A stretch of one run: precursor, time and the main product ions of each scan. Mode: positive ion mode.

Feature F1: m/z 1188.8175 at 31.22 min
Peak m/z	norm. int. (%)
271.2762	14.9
403.4421	5.9
575.8644	4.5
689.5971	4.5
945.8192	29.0
953.8591	5.0
989.8093	4.2
1124.0051	4.2
1171.8237	100.0
1172.4797	4.4

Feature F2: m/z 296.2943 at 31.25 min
Peak m/z	norm. int. (%)
81.0527	14.4
99.0979	7.6
111.0853	100.0
125.1246	54.1
141.0811	9.1
151.1829	4.7
152.1745	6.0
153.1476	11.6
167.1884	7.9
169.1804	10.2
181.0928	4.3
198.2204	8.1
208.1344	7.4
218.1862	5.9
226.2749	16.7
226.9351	4.4
232.2382	6.2
236.2560	18.1
237.1375	4.9
240.2760	23.9
251.2762	8.0
254.2263	10.1
261.2477	18.8
268.3016	5.7
269.0070	7.3
278.2349	63.6
279.2067	12.2

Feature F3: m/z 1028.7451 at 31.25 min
Peak m/z	norm. int. (%)
199.1320	15.5
213.1475	54.3
225.1474	12.3
309.2776	100.0

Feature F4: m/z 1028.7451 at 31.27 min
Peak m/z	norm. int. (%)
213.1562	6.4
225.1595	6.7
309.2891	100.0
353.3839	13.9
441.3961	7.9
964.8666	9.8
978.8372	4.9
979.8849	37.5
1028.7435	7.5

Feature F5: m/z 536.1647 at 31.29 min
Peak m/z	norm. int. (%)
149.0443	50.5
167.0549	15.3
221.0834	10.6
223.0627	10.4
239.0939	6.3
281.0502	60.0
299.0608	100.0
326.9642	4.4
341.0167	8.8
344.9750	20.3
359.0272	16.5
415.0350	45.9

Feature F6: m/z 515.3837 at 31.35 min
Peak m/z	norm. int. (%)
269.2267	5.3
299.3549	4.1
369.3660	6.1
371.4131	5.1
383.2416	9.7
385.2740	6.9
389.3371	6.1
399.3135	5.0
403.4189	6.0
413.3611	5.6
415.1948	4.9
430.4378	6.5
431.2253	4.0
441.3721	9.8
455.4894	9.2
457.3178	11.5
459.3726	50.9
469.5027	7.8
471.2633	5.3
473.5572	7.0
480.4826	8.1
497.5718	100.0
498.4559	26.0
507.2240	8.2

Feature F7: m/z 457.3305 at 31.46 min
Peak m/z	norm. int. (%)
195.1321	10.9
331.2409	100.0
439.3565	6.6

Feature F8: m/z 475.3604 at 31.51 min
Peak m/z	norm. int. (%)
109.1008	5.3
195.1371	39.9
196.1405	28.9
306.0962	5.5
307.0974	5.2
361.1560	4.3
362.1581	30.4
363.1606	47.8
418.2206	29.6
419.2236	100.0
475.3604	7.3

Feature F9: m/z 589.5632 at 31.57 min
Peak m/z	norm. int. (%)
231.0548	4.3
306.3332	100.0
307.3380	5.4
309.3860	8.2
311.3028	25.9
325.2604	5.2
336.4067	5.3
391.4432	4.5
407.3484	4.5
428.2163	5.2
429.4694	6.0
431.4588	6.8
433.4659	6.4
447.3146	4.6
459.5109	8.1
472.6996	4.2
475.4857	9.1
477.4684	7.0
489.4955	8.7
501.4852	7.5
502.5435	26.9
504.3090	4.4
526.6501	5.0
529.5494	13.4
531.3192	17.3
532.2623	7.2
545.5273	11.7
546.3728	4.3
548.2211	5.3
553.1343	7.2
562.3683	5.6
571.6188	65.0
572.4915	24.9
573.5472	13.1
578.5282	4.6
582.6390	5.9

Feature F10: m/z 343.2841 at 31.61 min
Peak m/z	norm. int. (%)
101.1040	7.8
119.0500	41.2
203.2239	4.4
217.2535	9.3
231.1465	100.0
241.1358	4.2
243.1637	6.8
255.1842	5.1
256.2192	7.4
259.2867	7.1
287.2840	8.4
297.2041	6.7
300.3601	5.4
307.3648	4.5
324.7954	5.7
326.3384	13.7

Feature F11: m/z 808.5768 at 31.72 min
Peak m/z	norm. int. (%)
184.0726	12.2
199.1683	100.0
227.1994	99.2

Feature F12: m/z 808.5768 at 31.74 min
Peak m/z	norm. int. (%)
199.1313	65.7
227.1591	100.0
459.3177	6.1
487.3982	5.0
721.6423	4.6
749.6127	9.5
790.4351	7.3
791.5802	59.2

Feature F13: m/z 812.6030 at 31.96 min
Peak m/z	norm. int. (%)
120.9657	8.6
171.1372	10.2
184.0726	8.0
199.1683	100.0
207.9972	58.2
227.1995	99.0
255.2307	10.7
605.5475	17.3
627.5292	6.5

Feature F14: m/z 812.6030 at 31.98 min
Peak m/z	norm. int. (%)
199.1164	63.9
207.9472	33.4
227.1527	95.1
228.1687	4.9
243.2157	4.6
255.2164	15.2
359.3602	6.5
454.3642	4.9
605.6527	45.2
627.6368	100.0
714.7411	21.2
725.6913	46.1
754.7043	5.6
794.6979	7.4
795.6226	14.1

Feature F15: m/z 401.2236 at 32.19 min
Peak m/z	norm. int. (%)
289.3031	4.4
311.3543	26.6
312.3631	11.4
341.3419	4.4
345.2124	100.0
346.1291	13.6
382.4214	4.9
383.3595	32.0
384.3561	7.2

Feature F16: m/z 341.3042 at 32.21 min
Peak m/z	norm. int. (%)
97.1215	6.0
111.1215	6.7
123.1411	5.6
153.1875	6.1
154.1513	4.1
155.1287	7.7
170.0900	26.9
187.1951	9.1
228.1900	55.0
249.2132	7.0
267.2462	28.9
281.1887	9.7
285.2522	41.1
299.2990	6.7
305.2454	7.3
309.3495	5.7
323.3199	100.0

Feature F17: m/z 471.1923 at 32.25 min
Peak m/z	norm. int. (%)
212.0302	100.0
212.9068	4.5
224.1298	32.5
225.0775	5.1
246.1190	4.0
247.0961	30.6
248.0428	20.0
251.1660	8.4
345.2267	10.8
366.2173	7.3
411.3451	9.3
452.3536	11.4
453.4154	38.6
454.2205	54.8
455.2237	7.5
456.2084	63.9
457.1962	14.7

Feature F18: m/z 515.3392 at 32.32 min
Peak m/z	norm. int. (%)
347.1396	4.3
385.1906	4.3
403.2018	19.6
441.2536	35.4
459.2636	100.0
497.3145	4.0

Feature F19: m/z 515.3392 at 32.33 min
Peak m/z	norm. int. (%)
441.3411	18.3
459.3395	100.0
497.3804	11.7

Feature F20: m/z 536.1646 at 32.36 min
Peak m/z	norm. int. (%)
149.0443	60.8
167.0548	19.4
221.0833	9.9
223.0627	8.6
225.0420	8.1
239.0939	6.9
281.0502	57.2
299.0607	100.0
326.9645	7.2
341.0164	6.9
344.9749	32.0
359.0273	13.4
415.0349	18.7

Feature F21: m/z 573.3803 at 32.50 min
Peak m/z	norm. int. (%)
203.2534	6.2
204.0824	5.8
241.1844	7.7
263.1551	8.7
292.2879	5.7
312.3298	16.0
346.8063	9.3
367.3415	9.7
413.3884	6.4
415.3781	6.5
441.5366	7.9
443.4501	5.8
447.3895	5.7
458.4240	5.6
460.4241	7.6
461.5025	20.1
469.3443	19.2
475.4668	20.0
479.3433	9.1
488.3363	8.7
498.4890	7.7
499.4600	11.9
502.6076	8.3
513.4988	24.6
514.3151	7.7
515.5406	35.8
527.2706	6.2
529.4824	10.9
530.3834	6.7
531.5638	8.4
537.4833	11.3
545.7055	5.9
554.6600	19.3
555.5496	100.0
556.4342	48.1
564.5742	9.5

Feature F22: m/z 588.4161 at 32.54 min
Peak m/z	norm. int. (%)
132.1144	81.6
279.3278	6.9
298.1987	7.2
306.2826	5.1
343.3199	7.6
386.2403	5.2
432.5011	12.0
445.3820	5.5
464.2134	6.9
467.1640	8.1
470.0272	9.8
476.4857	5.9
483.7043	10.5
491.3628	7.6
501.3988	14.5
503.2759	13.6
507.4891	7.2
510.4958	5.7
512.5292	8.6
514.0058	10.5
516.6027	7.0
524.6598	6.1
525.4254	11.4
528.3163	28.0
529.7130	12.1
532.5150	6.2
542.5770	9.7
544.7203	15.3
546.9478	5.4
552.5751	15.2
553.5244	11.6
556.7928	9.9
558.5713	6.5
570.4737	100.0
571.4637	64.7
580.7253	7.5

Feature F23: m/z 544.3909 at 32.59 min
Peak m/z	norm. int. (%)
206.9425	7.1
227.2300	20.1
234.9120	9.2
332.2887	6.1
355.3541	14.9
358.3548	10.2
368.7640	8.1
370.3091	6.8
372.2913	7.6
383.3838	11.3
387.2403	7.0
411.3731	6.1
412.4025	8.1
413.3848	10.2
430.3661	10.5
432.4417	8.8
435.4351	6.6
449.2307	7.8
457.3049	73.3
458.3286	8.7
459.4507	33.1
467.4504	8.0
484.0921	23.0
485.3492	8.4
486.5353	9.9
488.2479	53.1
497.4258	7.6
498.4931	17.9
500.3517	13.5
507.8451	7.8
509.2386	69.6
512.3991	6.4
525.4661	13.8
526.4192	100.0
527.3381	90.7
535.9615	19.6

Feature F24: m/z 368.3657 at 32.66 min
Peak m/z	norm. int. (%)
295.3564	27.8
312.3503	5.7
327.2563	5.9
350.3909	100.0
351.3143	13.6

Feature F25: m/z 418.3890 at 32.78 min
Peak m/z	norm. int. (%)
99.0866	4.1
111.1364	6.5
113.0216	30.2
131.0450	100.0
177.2109	4.0
191.2207	5.1
333.4096	5.9
361.4337	4.7
362.2519	47.1
382.2302	5.2
400.4035	31.0
401.3499	31.9

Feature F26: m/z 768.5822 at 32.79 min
Peak m/z	norm. int. (%)
199.1684	100.0
227.1996	99.7

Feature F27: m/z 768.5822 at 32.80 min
Peak m/z	norm. int. (%)
199.1091	54.2
227.1679	100.0
627.6936	4.9
709.6918	5.1
750.7003	4.4
751.6365	15.8

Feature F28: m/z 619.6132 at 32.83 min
Peak m/z	norm. int. (%)
184.0904	32.7
284.3263	6.1
311.2849	8.9
369.3943	5.3
371.2255	8.0
375.1899	4.9
419.2290	11.9
431.4875	5.2
447.3756	7.0
456.5146	7.2
475.4423	11.2
489.4923	6.7
507.6137	7.8
515.5381	6.2
521.7567	9.4
531.6149	11.3
535.3436	9.8
542.3472	6.1
543.5534	5.6
545.4788	11.9
546.4394	5.5
559.6095	40.6
560.6366	5.1
561.6595	25.7
563.9841	8.0
573.8589	5.4
575.5698	7.1
576.3220	9.3
583.4113	12.5
585.2552	5.4
587.6009	14.7
588.4860	6.1
589.8834	7.5
601.6048	100.0
602.5133	31.4
611.4703	5.1

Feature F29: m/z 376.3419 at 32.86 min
Peak m/z	norm. int. (%)
120.0807	100.0
121.0832	38.0
121.0896	55.9
153.8369	39.5
191.0035	34.2
204.9836	37.4
284.2909	36.7
293.1843	57.9
302.1840	70.1
358.2489	38.5
358.3078	97.6
370.2773	32.9

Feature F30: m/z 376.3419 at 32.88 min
Peak m/z	norm. int. (%)
151.1236	5.9
250.2187	4.8
265.1923	6.7
299.2648	6.5
305.3733	4.1
318.3806	12.0
319.2843	7.3
320.3748	12.1
333.3029	4.0
340.3061	5.0
341.3189	7.7
348.3784	9.7
358.3663	66.1
359.3895	100.0
360.2579	5.1

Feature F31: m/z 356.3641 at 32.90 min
Peak m/z	norm. int. (%)
100.0756	8.6
282.3153	8.8
285.0080	6.7
286.0088	15.8
287.0053	4.5
295.2987	74.9
296.3302	10.1
310.3090	5.0
310.3454	12.0
338.3408	100.0

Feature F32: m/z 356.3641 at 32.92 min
Peak m/z	norm. int. (%)
295.3575	23.6
296.3382	5.1
338.4113	100.0
339.2982	14.6

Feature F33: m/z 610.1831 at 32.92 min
Peak m/z	norm. int. (%)
149.0444	39.9
167.0550	12.2
221.0835	48.7
225.0419	6.8
239.0941	30.6
266.9983	11.4
281.0504	26.8
285.0089	95.9
299.0609	46.3
344.9753	14.9
355.0687	100.0
363.3349	4.8
400.9834	24.7
415.0347	7.7
418.9939	16.2

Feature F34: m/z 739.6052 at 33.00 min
Peak m/z	norm. int. (%)
338.3373	6.6
381.3144	5.5
399.3227	26.2
451.3611	4.6
455.3326	25.0
466.4539	6.8
477.4184	6.5
533.4617	4.2
547.3862	4.9
554.6796	7.9
563.4320	7.5
565.3282	6.0
577.4434	4.5
589.5383	5.4
641.6848	19.2
654.6332	6.8
655.3247	6.9
661.7233	5.9
663.5541	8.1
665.6381	21.4
677.5966	6.8
679.7578	13.3
680.6422	11.0
681.6384	23.0
682.4108	4.4
693.8998	4.8
695.0229	5.5
696.3500	4.2
701.0216	4.4
703.7024	100.0
704.5306	11.3
707.5643	6.3
721.0680	6.8
721.7400	52.0
722.6420	28.4
730.7593	12.9

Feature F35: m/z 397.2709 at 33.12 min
Peak m/z	norm. int. (%)
109.1500	23.6
125.1640	8.1
137.1275	12.2
138.1592	8.3
139.1593	8.1
141.1132	7.4
151.1060	19.2
152.1991	11.5
165.1612	16.0
179.2013	14.9
193.1912	13.3
194.1967	10.3
233.2372	7.2
267.2412	8.2
271.3294	8.5
283.1052	7.2
285.2841	6.8
299.2840	8.4
309.2393	11.6
323.2385	58.1
324.1599	8.3
336.3874	7.0
337.3482	17.0
338.3174	13.5
339.4135	10.7
340.3260	12.2
341.3426	36.8
352.4120	9.0
353.4016	13.7
354.4013	47.9
355.3719	23.6
360.4010	26.0
365.3742	7.6
378.3736	58.7
379.3155	100.0
380.3042	8.6

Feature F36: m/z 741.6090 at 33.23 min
Peak m/z	norm. int. (%)
383.2754	7.1
401.4308	6.0
440.5307	13.2
457.3847	11.8
459.3368	14.1
475.3157	5.2
537.5294	4.4
593.2332	4.5
621.5248	4.6
639.5457	4.1
643.7136	19.1
647.7383	4.6
665.5739	5.4
667.4858	16.2
679.6937	6.8
681.6675	27.5
682.7650	20.2
683.6713	10.0
685.5321	8.2
696.5962	6.4
697.5337	4.2
703.6167	31.9
705.7316	16.2
706.7720	100.0
709.4537	7.2
723.5609	40.7
724.6538	22.0

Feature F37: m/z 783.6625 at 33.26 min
Peak m/z	norm. int. (%)
146.9811	35.3
184.0725	100.0
185.0757	11.7
207.9977	5.2
578.5203	12.4
600.5011	25.3
724.4906	8.1

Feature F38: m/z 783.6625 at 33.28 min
Peak m/z	norm. int. (%)
184.0355	9.0
255.2599	6.1
499.3637	4.1
595.7770	4.9
599.8497	11.9
600.7200	20.2
605.5664	4.1
627.6581	4.4
636.5598	5.1
651.7661	4.4
653.4685	5.4
684.8866	4.3
686.3817	8.4
689.6003	6.8
695.4584	4.9
696.6279	5.1
697.6156	4.9
709.6500	6.7
723.6632	25.4
724.5938	100.0
725.5255	11.6
739.4277	4.8
745.5896	4.6
747.5017	11.2
748.5758	8.0
750.4753	5.7
765.6387	43.7
766.7115	13.7

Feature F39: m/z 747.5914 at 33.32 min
Peak m/z	norm. int. (%)
406.3562	19.1
407.3353	100.0
408.4357	16.3
463.3749	17.8
481.4819	26.8
629.7686	15.0
649.6317	13.0
729.6716	15.6

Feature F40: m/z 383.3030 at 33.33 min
Peak m/z	norm. int. (%)
109.1005	0.5
354.3724	4.1
355.3753	4.8
383.3013	100.0

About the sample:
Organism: Homo sapiens
MS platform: LTQ Orbitrap Velos
Study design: Lipidomics of primary human lung fibroblasts infected with recombinant MERS coronavirus (icMERS-CoV) or mock-infected, sampled over a 0 to 48 h time course. The design aims to capture host lipid responses to infection.
Sample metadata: material: primary lung fibroblasts; method: lipidomics LC-MS/MS, HSST3 column, positive mode; treatment: mock infection (control); time: 0 h
Dataset: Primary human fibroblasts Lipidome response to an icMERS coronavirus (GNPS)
